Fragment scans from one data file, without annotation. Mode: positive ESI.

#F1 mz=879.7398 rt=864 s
69.9742	13%
74.0965	15%
129.1630	13%
179.9682	15%
517.9005	16%
683.2050	15%
743.7084	17%
819.8839	17%
879.7376	100%

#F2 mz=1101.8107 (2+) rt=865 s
157.5695	9%
195.2732	12%
208.9667	12%
225.0411	17%
239.0959	12%
269.9740	10%
285.0085	18%
299.0615	57%
300.0624	16%
314.8321	15%
355.0671	100%
356.0696	15%
357.0673	19%
359.0273	38%
371.1005	28%
429.0893	26%
431.0834	15%
445.1249	19%
510.8683	16%
583.1413	14%
803.8419	16%

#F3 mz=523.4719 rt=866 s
74.9900	74%
119.0140	85%
144.0557	100%
178.9203	75%

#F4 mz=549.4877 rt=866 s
77.0863	62%
160.1988	89%
356.9556	77%
444.2979	100%
489.0533	86%

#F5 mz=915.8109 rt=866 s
73.4831	48%
91.2925	100%
248.4613	58%
302.2036	57%
388.5061	54%

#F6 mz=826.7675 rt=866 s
97.9311	43%
187.9264	49%
193.2379	48%
246.0902	61%
525.4785	76%
526.4761	100%
552.4959	75%
647.9647	62%

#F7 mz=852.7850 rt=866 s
72.0334	44%
109.9164	52%
192.7962	62%
194.7804	77%
279.8370	55%
366.2813	58%
578.5109	100%
626.9436	58%

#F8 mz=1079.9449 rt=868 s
113.9074	12%
137.9249	12%
177.1851	12%
184.0731	100%
223.1632	12%
380.7143	14%
465.2278	13%
474.3593	15%
581.9574	16%
582.0479	16%
584.5328	16%
734.5281	15%

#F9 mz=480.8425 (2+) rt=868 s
99.2283	9%
106.5198	8%
106.9120	8%
142.9480	11%
164.9296	15%
262.9068	16%
266.8773	19%
284.8875	100%
364.8548	15%
369.8965	11%
382.8629	80%
407.6587	11%
512.5797	10%
550.9367	10%
631.4951	9%

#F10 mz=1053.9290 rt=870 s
184.0730	100%
254.1763	7%
444.0529	8%
862.1221	10%
1035.2273	10%

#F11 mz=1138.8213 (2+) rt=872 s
285.0087	27%
299.0612	42%
355.0686	100%
356.0699	32%
359.0266	49%
371.0976	21%
383.7495	16%
429.0892	23%
430.0907	18%
828.6683	20%
862.3585	19%
967.2172	21%
1081.5189	17%
1197.3470	22%
1688.0005	26%

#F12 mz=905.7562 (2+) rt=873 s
145.3631	10%
157.8708	8%
307.8532	11%
339.9782	14%
389.0732	16%
406.3984	16%
416.1982	17%
552.3398	16%
905.7506	100%
1810.6511	19%

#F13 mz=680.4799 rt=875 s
75.0867	14%
119.1152	19%
187.8798	15%
401.6635	18%
551.3264	60%
607.3904	100%
654.0355	18%
663.4458	81%

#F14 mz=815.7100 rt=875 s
243.1928	22%
355.8658	23%
698.1852	28%
815.7043	100%

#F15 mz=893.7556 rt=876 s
66.9090	21%
79.3459	25%
99.4850	25%
102.2062	26%
114.4727	29%
145.3312	31%
254.8360	28%
893.7474	100%

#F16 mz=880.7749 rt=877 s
166.8580	13%
195.8710	14%
240.2682	18%
295.8979	12%
303.8814	15%
623.5012	100%

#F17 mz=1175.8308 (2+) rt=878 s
165.0149	13%
172.6393	12%
178.7233	14%
260.1138	18%
285.0084	42%
299.0588	25%
300.0652	18%
355.0690	100%
356.0706	50%
357.0678	20%
359.0294	57%
360.0280	24%
427.2645	20%
470.2462	23%
515.3285	20%
1263.2693	28%
2227.4023	27%

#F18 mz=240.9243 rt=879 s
56.0577	4%
109.0552	4%
124.9370	6%
142.9476	100%
178.0165	4%
229.9414	4%

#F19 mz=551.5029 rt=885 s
50.0401	25%
70.0712	28%
115.1396	33%
359.1210	40%
551.5048	100%

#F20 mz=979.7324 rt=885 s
272.2097	14%
286.2624	14%
453.0435	14%
881.7549	100%
885.0480	16%

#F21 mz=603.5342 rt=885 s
89.1008	54%
93.9881	46%
195.1222	57%
387.0573	53%
603.5335	100%

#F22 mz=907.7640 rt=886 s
74.0965	22%
100.8644	5%
129.1249	7%
188.1485	6%
625.5134	14%
675.0775	6%
700.6726	5%
907.7701	100%

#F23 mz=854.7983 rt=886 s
82.0047	8%
95.0850	10%
110.1050	8%
330.1647	9%
360.1065	11%
480.0459	11%
551.4965	11%
552.5027	22%
553.5096	38%
554.5140	60%
555.5116	35%
578.5184	29%
579.5232	69%
580.5298	100%
581.5295	72%
666.4153	11%
763.5328	10%

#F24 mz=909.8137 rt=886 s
82.8993	58%
104.8993	63%
170.1040	73%
369.4212	86%
484.1240	100%
798.3660	82%

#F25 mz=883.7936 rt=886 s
68.0822	30%
100.0448	32%
237.2609	40%
284.7246	41%
440.3564	44%
508.4684	45%
626.5156	100%
734.4771	45%
786.8503	46%
802.0938	41%

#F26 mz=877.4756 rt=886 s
81.0697	3%
83.0851	4%
95.0852	5%
109.1009	4%
265.2516	6%
266.2555	3%
577.5173	48%
578.5209	100%
603.5337	19%
604.5364	46%
606.5527	3%

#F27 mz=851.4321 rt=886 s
83.0853	3%
95.0852	6%
109.1011	4%
239.2360	6%
550.4899	4%
551.5018	28%
552.5053	55%
577.5172	46%
578.5208	100%

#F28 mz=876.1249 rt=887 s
81.0695	3%
95.0854	5%
265.2518	6%
575.4985	5%
577.5170	100%
603.5327	46%
605.5469	6%

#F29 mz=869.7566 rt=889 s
126.9679	20%
266.9698	18%
353.2064	19%
450.9824	22%
869.7582	100%

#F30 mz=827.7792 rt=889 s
77.8918	37%
153.9115	45%
181.1836	37%
242.1036	42%
244.9477	41%
390.1816	39%
427.0736	44%
471.9266	50%
553.5068	94%
554.5030	100%
794.6555	53%

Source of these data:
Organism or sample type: Homo sapiens
Mass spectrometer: Thermo Q Exactive Orbitrap
Material: prostate cancer cells
Genotype: empty vector control
Extract: butanol-methanol 1:1
Strain: CWR22res
This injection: chromatography: Reversed phase; Acquity CSH C18 (100 x 2.1mm, 1.7um); condition: CWR22res_EV
Title: THEM6-mediated lipid remodelling sustains stress resistance in cancer (Part 3)
Accession: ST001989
